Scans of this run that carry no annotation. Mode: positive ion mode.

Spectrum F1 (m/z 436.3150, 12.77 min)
tall, > 40 %: 149.023 | medium, 10–40 %: 150.027, 395.307 | short, ≤ 10 %: 150.035, 172.055, 177.165, 257.155, 289.156, 395.230, 397.297

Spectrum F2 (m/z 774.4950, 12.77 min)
tall, > 40 %: 774.506 | short, ≤ 10 %: 184.069, 301.132, 358.756, 570.404, 575.501, 700.389, 719.513, 721.328, 747.479

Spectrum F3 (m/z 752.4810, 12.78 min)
tall, > 40 %: 752.488 | short, ≤ 10 %: 247.773, 326.225, 334.955, 363.203, 521.259, 542.918, 554.364, 597.129, 634.491

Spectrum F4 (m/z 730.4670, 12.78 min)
tall, > 40 %: 730.474 | short, ≤ 10 %: 133.986, 267.159, 357.132, 560.780, 617.824, 627.553, 634.408, 657.411, 713.434

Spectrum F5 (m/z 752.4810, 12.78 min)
tall, > 40 %: 435.240, 443.216, 586.832, 677.567 | medium, 10–40 %: 475.370, 595.191, 618.403, 666.352, 668.458, 740.461

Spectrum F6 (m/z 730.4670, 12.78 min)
tall, > 40 %: 730.474 | short, ≤ 10 %: 102.069, 415.291, 519.388, 563.306, 654.310, 690.930, 692.639, 703.706, 712.666

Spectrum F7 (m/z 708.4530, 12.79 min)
tall, > 40 %: 497.288, 684.998 | medium, 10–40 %: 317.159, 319.035, 340.989, 586.372, 626.954, 635.437, 663.463, 702.470

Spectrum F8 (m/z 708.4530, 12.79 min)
tall, > 40 %: 315.204, 375.924, 385.288, 503.683, 522.311, 611.732, 624.266, 663.465, 673.438 | medium, 10–40 %: 663.486

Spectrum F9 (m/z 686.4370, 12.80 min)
tall, > 40 %: 400.211, 401.232, 486.319, 595.420, 642.122 | medium, 10–40 %: 292.917, 419.277, 488.285, 646.413, 668.972

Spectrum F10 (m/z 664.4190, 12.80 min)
tall, > 40 %: 133.085, 169.203, 209.118, 338.980, 388.229, 444.834, 558.332, 581.200, 584.429, 608.403

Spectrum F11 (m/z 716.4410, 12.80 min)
tall, > 40 %: 716.446 | short, ≤ 10 %: 220.130, 315.237, 316.962, 371.115, 545.052, 561.465, 650.510, 686.457, 687.963

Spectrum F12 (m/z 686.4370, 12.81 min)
tall, > 40 %: 159.140, 198.236, 223.812, 253.208, 347.111, 415.210, 431.098, 459.277, 492.356, 502.199

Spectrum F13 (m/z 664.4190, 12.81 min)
tall, > 40 %: 209.084, 382.189, 404.967, 428.210, 454.443, 465.455, 488.415, 497.183, 619.564, 621.375

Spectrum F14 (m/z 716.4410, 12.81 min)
tall, > 40 %: 716.442 | medium, 10–40 %: 403.208, 548.429, 552.358, 630.542, 654.438, 686.956 | short, ≤ 10 %: 160.960, 540.428, 575.520

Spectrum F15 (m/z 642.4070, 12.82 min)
tall, > 40 %: 221.145, 254.819, 255.234, 279.043, 308.913, 379.340, 381.978, 470.147, 508.752, 621.403

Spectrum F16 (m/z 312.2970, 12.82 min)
tall, > 40 %: 102.090, 116.106, 158.158, 172.118, 189.095, 255.134, 256.097 | medium, 10–40 %: 130.129, 137.052, 184.926

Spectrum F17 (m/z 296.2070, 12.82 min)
tall, > 40 %: 95.052, 95.091, 101.097, 106.078, 109.106, 123.083, 172.025, 185.131, 225.146, 254.141

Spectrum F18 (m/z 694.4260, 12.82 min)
tall, > 40 %: 694.435 | short, ≤ 10 %: 135.127, 201.118, 222.147, 253.134, 411.769, 536.512, 657.444, 664.428, 679.416

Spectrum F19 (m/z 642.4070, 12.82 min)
tall, > 40 %: 172.110, 325.192, 357.282, 385.737, 390.097, 471.553, 497.393, 505.442, 617.845, 625.931

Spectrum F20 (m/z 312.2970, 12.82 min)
tall, > 40 %: 85.069, 107.056, 114.094, 116.109, 123.116, 123.120, 170.158, 198.137, 213.155, 266.142

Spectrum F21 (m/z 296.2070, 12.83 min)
tall, > 40 %: 109.105, 133.076, 210.119, 218.154, 224.151, 240.143, 255.127, 256.266, 266.188 | medium, 10–40 %: 140.986

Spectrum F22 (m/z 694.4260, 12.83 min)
tall, > 40 %: 277.228, 311.292 | medium, 10–40 %: 96.089, 175.093, 563.496, 621.427, 631.511, 652.469, 659.446, 677.529

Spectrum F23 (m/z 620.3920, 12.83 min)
tall, > 40 %: 108.083, 165.126, 210.156, 269.185, 310.269, 315.172, 424.074, 503.119, 538.079, 577.475

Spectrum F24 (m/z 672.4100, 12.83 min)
tall, > 40 %: 672.408 | medium, 10–40 %: 89.063, 268.193, 361.149, 459.279, 495.374, 579.329, 590.537, 609.393, 643.435

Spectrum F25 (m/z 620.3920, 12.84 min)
tall, > 40 %: 155.103, 331.110, 436.524, 446.335, 450.900, 584.408, 593.353

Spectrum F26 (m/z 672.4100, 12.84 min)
tall, > 40 %: 381.239, 416.043, 459.280, 550.103, 603.940, 656.444 | medium, 10–40 %: 163.120, 265.257, 446.837, 543.358

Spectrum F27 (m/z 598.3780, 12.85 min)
tall, > 40 %: 133.081, 133.091, 183.127, 195.129, 209.197, 211.201, 377.004, 404.239, 563.475, 580.499

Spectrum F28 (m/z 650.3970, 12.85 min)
tall, > 40 %: 650.403 | medium, 10–40 %: 337.174 | short, ≤ 10 %: 163.146, 359.251, 451.316, 497.923, 534.171, 583.370, 587.390, 625.847

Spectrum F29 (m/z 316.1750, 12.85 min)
tall, > 40 %: 191.084, 191.189, 194.126, 232.116, 244.130, 245.117, 257.953, 276.126, 287.178, 301.187

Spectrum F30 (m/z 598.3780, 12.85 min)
tall, > 40 %: 221.136, 329.161, 332.189, 338.256, 395.314, 395.745, 399.014, 459.801, 479.173, 500.452

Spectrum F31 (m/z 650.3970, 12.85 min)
tall, > 40 %: 133.080, 305.142, 307.181, 316.196, 419.347, 523.484, 571.174 | medium, 10–40 %: 253.113, 494.310, 610.148

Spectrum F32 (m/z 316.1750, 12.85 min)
tall, > 40 %: 171.042, 192.095, 245.097, 287.165, 301.100 | medium, 10–40 %: 150.061, 167.040, 230.197, 260.147, 260.762

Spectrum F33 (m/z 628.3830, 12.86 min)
tall, > 40 %: 628.389 | medium, 10–40 %: 175.105, 595.633 | short, ≤ 10 %: 59.050, 221.136, 236.164, 264.166, 416.266, 472.266, 599.416

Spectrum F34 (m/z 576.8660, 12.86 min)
tall, > 40 %: 137.067, 277.191, 291.128 | medium, 10–40 %: 95.080, 178.975, 223.045, 233.069, 261.152, 536.353, 536.371

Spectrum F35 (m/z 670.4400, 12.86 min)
tall, > 40 %: 230.140, 253.215, 339.189, 419.141, 422.304, 439.259, 542.175, 605.817, 629.431, 652.356

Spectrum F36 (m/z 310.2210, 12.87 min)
tall, > 40 %: 93.072, 97.104, 109.101, 123.092, 141.100, 185.104, 211.142, 239.150, 251.108 | medium, 10–40 %: 114.100

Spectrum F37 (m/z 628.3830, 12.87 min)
tall, > 40 %: 133.091, 265.186, 294.199, 420.983, 424.905, 511.378, 547.295, 566.349, 578.328, 598.379

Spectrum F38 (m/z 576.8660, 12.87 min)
tall, > 40 %: 117.070, 229.153, 269.154, 270.223, 318.340, 320.183, 391.215, 448.304, 518.197, 535.329

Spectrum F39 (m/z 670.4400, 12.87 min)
tall, > 40 %: 670.449 | short, ≤ 10 %: 147.109, 291.003, 302.690, 348.912, 483.400, 538.367, 598.384, 613.433, 633.419

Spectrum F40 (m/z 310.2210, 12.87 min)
tall, > 40 %: 97.099, 151.070, 158.164, 199.140, 208.136, 211.149, 265.005, 270.281, 281.130, 294.134

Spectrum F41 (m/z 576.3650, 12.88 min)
tall, > 40 %: 517.952, 537.322

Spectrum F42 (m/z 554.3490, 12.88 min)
tall, > 40 %: 103.049, 133.090, 215.131, 223.214, 337.137, 493.370, 525.585 | medium, 10–40 %: 133.081, 176.044, 298.094

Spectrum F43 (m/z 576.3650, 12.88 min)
tall, > 40 %: 240.252, 348.114, 485.342

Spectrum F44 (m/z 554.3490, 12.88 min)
tall, > 40 %: 107.050, 327.212, 364.212, 509.349, 551.307 | medium, 10–40 %: 253.265, 255.239, 301.121, 363.226, 458.345

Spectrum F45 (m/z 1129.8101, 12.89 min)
tall, > 40 %: 307.189, 672.435, 757.180, 816.416, 830.020, 935.638, 981.444 | medium, 10–40 %: 856.926

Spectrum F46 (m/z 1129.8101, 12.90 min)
tall, > 40 %: 138.921, 543.258, 728.102, 817.957, 924.701, 1108.401, 1121.372

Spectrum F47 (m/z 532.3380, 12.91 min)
tall, > 40 %: 247.219, 275.128 | medium, 10–40 %: 178.120, 331.082, 393.418, 409.707, 415.212, 441.287, 463.234, 492.994

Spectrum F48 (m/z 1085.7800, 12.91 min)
tall, > 40 %: 247.032, 298.191, 442.743, 532.381, 629.417, 655.433, 705.351, 962.741, 965.471, 1079.718

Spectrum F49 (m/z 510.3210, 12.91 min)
tall, > 40 %: 80.057, 89.067, 95.083, 145.000, 259.094, 304.205, 386.215, 421.251, 425.188, 442.330

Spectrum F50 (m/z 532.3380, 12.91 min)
tall, > 40 %: 275.090, 291.162, 302.184, 321.237, 395.305, 428.291, 499.450 | medium, 10–40 %: 213.193, 419.048, 433.730

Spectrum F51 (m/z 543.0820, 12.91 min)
tall, > 40 %: 57.068, 126.972, 189.057, 265.138, 279.161, 349.923, 358.331, 499.352, 515.251, 519.772

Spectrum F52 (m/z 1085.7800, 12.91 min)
tall, > 40 %: 139.919, 339.062, 499.274, 554.369, 626.357, 686.523, 731.943, 751.992, 771.109, 1066.100

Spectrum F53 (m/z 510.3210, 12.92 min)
tall, > 40 %: 89.063, 127.079, 133.090, 171.104, 201.170, 205.899, 393.238, 418.048, 435.387, 451.276

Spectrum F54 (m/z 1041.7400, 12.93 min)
tall, > 40 %: 1041.725 | short, ≤ 10 %: 723.461, 726.185, 733.037, 742.030, 804.414, 826.377, 889.476, 980.162, 1023.851

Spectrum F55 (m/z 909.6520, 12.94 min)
tall, > 40 %: 909.650 | short, ≤ 10 %: 225.076, 310.871, 545.192, 689.155, 724.622, 820.471, 880.888, 892.555, 892.672

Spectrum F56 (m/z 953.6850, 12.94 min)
tall, > 40 %: 953.675 | short, ≤ 10 %: 431.148, 439.178, 547.675, 716.690, 737.087, 781.394, 909.473, 919.396, 937.306

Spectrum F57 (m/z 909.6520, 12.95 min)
tall, > 40 %: 909.651 | short, ≤ 10 %: 369.362, 397.116, 580.887, 674.382, 691.397, 730.463, 867.576, 881.949, 892.406

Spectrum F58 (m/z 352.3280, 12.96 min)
tall, > 40 %: 270.280 | medium, 10–40 %: 271.284 | short, ≤ 10 %: 102.090, 102.100, 157.112, 335.258

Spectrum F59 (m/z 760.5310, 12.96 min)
tall, > 40 %: 760.534 | short, ≤ 10 %: 278.998, 375.323, 474.223, 563.353, 656.574, 669.444, 697.370, 719.625, 743.456

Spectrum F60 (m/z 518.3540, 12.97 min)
tall, > 40 %: 361.195, 417.259 | medium, 10–40 %: 362.202, 418.255, 418.268, 473.321, 518.361 | short, ≤ 10 %: 278.139, 473.340, 478.247

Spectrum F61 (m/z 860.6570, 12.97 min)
tall, > 40 %: 860.670 | medium, 10–40 %: 353.228, 843.643, 844.630 | short, ≤ 10 %: 177.111, 221.145, 385.363, 445.721, 784.451, 787.576

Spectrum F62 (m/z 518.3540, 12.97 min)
tall, > 40 %: 417.259, 473.319 | medium, 10–40 %: 303.151, 361.180, 361.196, 362.197, 418.258, 474.324 | short, ≤ 10 %: 361.212, 473.342

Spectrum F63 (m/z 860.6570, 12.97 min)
tall, > 40 %: 175.100, 177.116, 385.363, 843.629, 843.662 | medium, 10–40 %: 89.058, 133.081, 342.349, 481.784, 787.555

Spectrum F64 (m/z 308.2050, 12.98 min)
tall, > 40 %: 236.115, 267.295 | medium, 10–40 %: 111.039, 139.109, 205.125, 223.129, 224.127, 254.197, 281.050, 293.216

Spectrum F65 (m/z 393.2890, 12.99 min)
tall, > 40 %: 100.077, 107.091, 163.155, 165.168, 189.174, 191.195, 287.283, 311.193, 376.320 | medium, 10–40 %: 138.968

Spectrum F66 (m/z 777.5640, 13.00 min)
tall, > 40 %: 777.570 | short, ≤ 10 %: 196.137, 382.261, 409.877, 462.693, 617.261, 710.852, 749.420, 762.322, 764.564

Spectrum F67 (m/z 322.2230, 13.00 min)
tall, > 40 %: 224.133, 265.022, 281.065 | medium, 10–40 %: 93.037, 195.968, 266.029, 281.039, 282.054, 282.223, 292.209

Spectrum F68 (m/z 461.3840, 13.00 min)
tall, > 40 %: 96.082, 165.045, 211.152, 230.985, 235.005, 262.175, 298.251, 311.216, 417.206, 420.405

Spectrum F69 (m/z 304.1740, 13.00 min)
tall, > 40 %: 147.117, 150.041, 159.043, 174.037, 176.046, 190.068, 201.087, 212.240, 287.085, 289.185

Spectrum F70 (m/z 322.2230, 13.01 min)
tall, > 40 %: 91.051, 123.115, 163.117, 214.210, 219.103, 263.183, 265.020, 278.199, 281.041, 282.222

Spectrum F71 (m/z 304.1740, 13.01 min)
tall, > 40 %: 133.103, 156.092, 162.035, 176.051, 180.183, 183.127, 211.058, 221.125, 263.151, 276.107

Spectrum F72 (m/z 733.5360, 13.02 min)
tall, > 40 %: 733.543 | short, ≤ 10 %: 329.136, 475.354, 481.365, 555.067, 560.009, 592.536, 595.099, 622.411, 716.531

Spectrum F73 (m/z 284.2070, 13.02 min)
tall, > 40 %: 198.125, 199.134 | medium, 10–40 %: 112.092, 170.089, 185.082, 185.124, 198.139, 199.150, 200.148, 242.113

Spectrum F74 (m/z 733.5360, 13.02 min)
tall, > 40 %: 733.545 | short, ≤ 10 %: 371.248, 390.258, 410.203, 431.113, 431.394, 565.188, 593.550, 631.237, 699.479

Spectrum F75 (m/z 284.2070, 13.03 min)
tall, > 40 %: 199.137 | medium, 10–40 %: 91.058 | short, ≤ 10 %: 147.096, 151.072, 172.116, 178.171, 185.120, 198.130, 198.138, 278.926

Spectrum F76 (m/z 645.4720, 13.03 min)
tall, > 40 %: 119.080, 133.090, 155.105, 289.135, 460.295, 477.423, 490.237, 561.293, 565.019, 627.562

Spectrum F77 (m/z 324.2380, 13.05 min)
tall, > 40 %: 128.112, 149.059, 186.132, 251.096, 324.235 | medium, 10–40 %: 104.007, 109.101, 146.073, 179.107, 283.046

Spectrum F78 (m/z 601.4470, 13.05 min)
tall, > 40 %: 208.177, 287.193, 453.246, 462.299, 467.261, 482.469, 484.257, 517.377, 562.228 | medium, 10–40 %: 133.091

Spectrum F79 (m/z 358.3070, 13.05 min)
tall, > 40 %: 116.055, 132.987, 136.043, 271.078 | medium, 10–40 %: 276.137, 277.140, 300.183, 302.102, 331.070, 341.311

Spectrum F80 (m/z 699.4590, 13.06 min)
tall, > 40 %: 690.942, 699.462 | medium, 10–40 %: 446.038, 613.995 | short, ≤ 10 %: 262.187, 369.162, 419.236, 501.291, 573.470, 641.641

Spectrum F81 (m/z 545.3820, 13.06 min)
tall, > 40 %: 79.057, 188.070, 273.177, 343.216, 373.274, 436.233, 439.305, 492.214, 501.277

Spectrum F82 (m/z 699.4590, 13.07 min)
tall, > 40 %: 367.228, 699.450 | medium, 10–40 %: 259.169, 273.117, 328.238, 395.938, 451.292, 457.248, 601.043, 638.245

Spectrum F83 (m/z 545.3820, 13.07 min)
tall, > 40 %: 210.202, 227.126, 234.229, 391.133, 404.348, 485.402, 486.290, 487.327, 500.299, 505.171

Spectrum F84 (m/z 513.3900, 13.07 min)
tall, > 40 %: 133.093 | medium, 10–40 %: 67.054, 179.110, 233.087, 235.119, 334.048, 402.124, 404.179, 473.303, 488.711

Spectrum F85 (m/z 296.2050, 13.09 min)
tall, > 40 %: 72.048, 79.058, 81.070, 95.086, 99.043, 100.073, 133.069, 135.079, 169.016, 206.096

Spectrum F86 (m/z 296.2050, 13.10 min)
tall, > 40 %: 112.083, 134.075, 266.205 | medium, 10–40 %: 105.077, 109.106, 158.070, 213.150, 225.139, 256.267, 281.210

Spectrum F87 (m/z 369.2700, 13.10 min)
tall, > 40 %: 109.100, 191.106, 192.110, 194.087, 211.096, 221.117, 267.164, 283.150, 338.186, 369.264

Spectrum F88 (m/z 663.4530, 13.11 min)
tall, > 40 %: 175.138, 280.275, 375.253, 473.463, 601.424 | medium, 10–40 %: 354.162, 439.212, 495.262, 551.345, 582.953

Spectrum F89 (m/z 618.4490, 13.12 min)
tall, > 40 %: 118.053, 294.198, 320.049, 397.259, 447.340, 450.297, 577.439, 589.442, 599.756, 601.386

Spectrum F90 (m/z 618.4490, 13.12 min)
tall, > 40 %: 232.901, 241.001, 241.102, 263.090, 276.185, 318.163, 417.845, 468.784, 577.385, 590.236

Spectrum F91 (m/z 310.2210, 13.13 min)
tall, > 40 %: 109.030, 119.060, 125.030, 149.136, 164.084, 222.098, 231.127, 238.159, 252.172, 310.219

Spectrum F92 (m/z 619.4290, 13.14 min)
tall, > 40 %: 619.437 | medium, 10–40 %: 222.164, 239.160, 453.252 | short, ≤ 10 %: 108.085, 189.051, 299.204, 347.181, 474.200, 574.350

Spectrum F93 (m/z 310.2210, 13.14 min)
tall, > 40 %: 94.044, 97.102, 187.140, 209.119, 212.100, 223.088, 227.071, 228.881, 270.300, 280.117

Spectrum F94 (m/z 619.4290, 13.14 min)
tall, > 40 %: 619.427 | short, ≤ 10 %: 73.034, 260.091, 327.221, 346.280, 349.065, 358.197, 385.123, 451.502, 529.307

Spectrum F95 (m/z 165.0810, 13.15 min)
tall, > 40 %: 124.087 | medium, 10–40 %: 83.060, 107.059, 121.046, 148.107 | short, ≤ 10 %: 77.039, 107.067, 107.088, 123.081, 149.045

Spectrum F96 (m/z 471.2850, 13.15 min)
tall, > 40 %: 159.114, 246.157, 276.862, 293.212, 343.257, 359.333, 430.337, 431.325, 431.344, 453.190

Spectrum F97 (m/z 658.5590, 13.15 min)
tall, > 40 %: 81.031, 309.196, 310.127, 346.280, 397.412, 447.021, 515.179, 555.541, 597.440, 658.560

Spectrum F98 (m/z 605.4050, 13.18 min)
tall, > 40 %: 435.954, 437.241, 438.245, 473.765, 489.493, 561.344, 605.404 | medium, 10–40 %: 492.328, 541.471, 587.482

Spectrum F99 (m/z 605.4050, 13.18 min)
tall, > 40 %: 605.406 | medium, 10–40 %: 98.034, 133.090, 171.099, 259.146, 354.199, 359.845, 382.267, 493.192, 522.412

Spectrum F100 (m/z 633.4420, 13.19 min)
tall, > 40 %: 120.044, 178.160, 237.109, 238.958, 284.238, 423.257, 488.528, 549.015, 593.376, 616.462

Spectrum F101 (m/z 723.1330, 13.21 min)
tall, > 40 %: 240.172, 308.205, 331.346, 388.716, 407.306, 425.378, 439.272, 497.350, 595.359, 695.618

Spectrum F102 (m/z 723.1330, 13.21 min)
tall, > 40 %: 252.196, 252.206, 269.218, 412.687, 449.224, 511.279, 526.090, 608.283, 615.336, 676.978

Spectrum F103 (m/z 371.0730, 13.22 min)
tall, > 40 %: 266.999 | medium, 10–40 %: 267.017, 267.995 | short, ≤ 10 %: 73.050, 133.012, 171.107, 252.949, 268.009, 268.019, 327.241

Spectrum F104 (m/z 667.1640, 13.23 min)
tall, > 40 %: 341.018, 429.093 | medium, 10–40 %: 221.085, 342.013, 342.030, 355.076, 356.080, 430.091 | short, ≤ 10 %: 207.032, 661.471

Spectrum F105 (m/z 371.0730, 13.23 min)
tall, > 40 %: 266.996, 267.006 | medium, 10–40 %: 73.046, 267.994 | short, ≤ 10 %: 149.050, 155.044, 261.080, 267.170, 281.056, 299.130

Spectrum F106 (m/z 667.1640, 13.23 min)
tall, > 40 %: 341.018, 429.095 | medium, 10–40 %: 207.033, 221.084, 327.253, 355.071, 356.075, 400.995, 430.089 | short, ≤ 10 %: 341.038

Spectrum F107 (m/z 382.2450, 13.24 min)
tall, > 40 %: 341.361 | medium, 10–40 %: 300.200, 340.357 | short, ≤ 10 %: 88.079, 301.217, 324.987, 341.015, 341.036, 342.023, 342.368

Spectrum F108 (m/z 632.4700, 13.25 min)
tall, > 40 %: 162.030, 279.210, 294.220, 320.117, 320.209, 348.220, 546.439, 550.958, 587.450, 621.431

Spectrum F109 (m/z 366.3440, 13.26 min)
tall, > 40 %: 284.295 | medium, 10–40 %: 285.301

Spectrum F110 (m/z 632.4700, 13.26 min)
tall, > 40 %: 632.476 | medium, 10–40 %: 412.017 | short, ≤ 10 %: 207.080, 221.113, 329.222, 345.234, 348.213, 394.406, 404.342, 592.978

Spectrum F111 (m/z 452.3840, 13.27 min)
tall, > 40 %: 128.072, 210.152 | medium, 10–40 %: 89.059, 100.080, 111.043, 177.120 | short, ≤ 10 %: 100.107, 279.291, 411.211, 413.054

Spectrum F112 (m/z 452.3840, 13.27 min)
tall, > 40 %: 111.048, 128.073, 210.148 | medium, 10–40 %: 100.075, 111.042, 182.155, 211.159 | short, ≤ 10 %: 129.054, 385.176, 424.381

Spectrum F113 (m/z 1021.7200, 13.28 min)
tall, > 40 %: 1021.735 | medium, 10–40 %: 632.872, 721.108 | short, ≤ 10 %: 291.230, 498.063, 515.206, 613.600, 829.536, 885.402, 977.623

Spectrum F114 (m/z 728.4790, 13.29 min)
tall, > 40 %: 135.121, 191.181, 224.168, 233.171, 552.140, 557.546, 559.238, 642.897, 688.999, 701.447

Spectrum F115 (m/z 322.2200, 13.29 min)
tall, > 40 %: 100.114, 207.038, 219.125, 243.213, 251.170, 261.202, 279.201, 280.158, 282.282 | medium, 10–40 %: 198.122

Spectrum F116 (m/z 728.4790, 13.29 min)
tall, > 40 %: 285.145, 311.132, 457.378, 488.422, 546.402, 576.516, 589.860, 605.372, 671.402, 681.528

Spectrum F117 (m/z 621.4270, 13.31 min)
tall, > 40 %: 313.244, 337.220, 447.360, 476.326 | medium, 10–40 %: 153.074, 188.112, 395.250, 415.086, 604.270, 605.476

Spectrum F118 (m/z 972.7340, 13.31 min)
tall, > 40 %: 972.722 | medium, 10–40 %: 227.209 | short, ≤ 10 %: 147.099, 227.194, 271.235, 315.246, 360.282, 535.377, 746.593

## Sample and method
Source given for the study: cover crops
Preparation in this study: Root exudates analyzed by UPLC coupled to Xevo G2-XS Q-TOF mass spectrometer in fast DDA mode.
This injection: material: root exudate
Data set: CoverCrop RootExudates LCMS/MS DDA
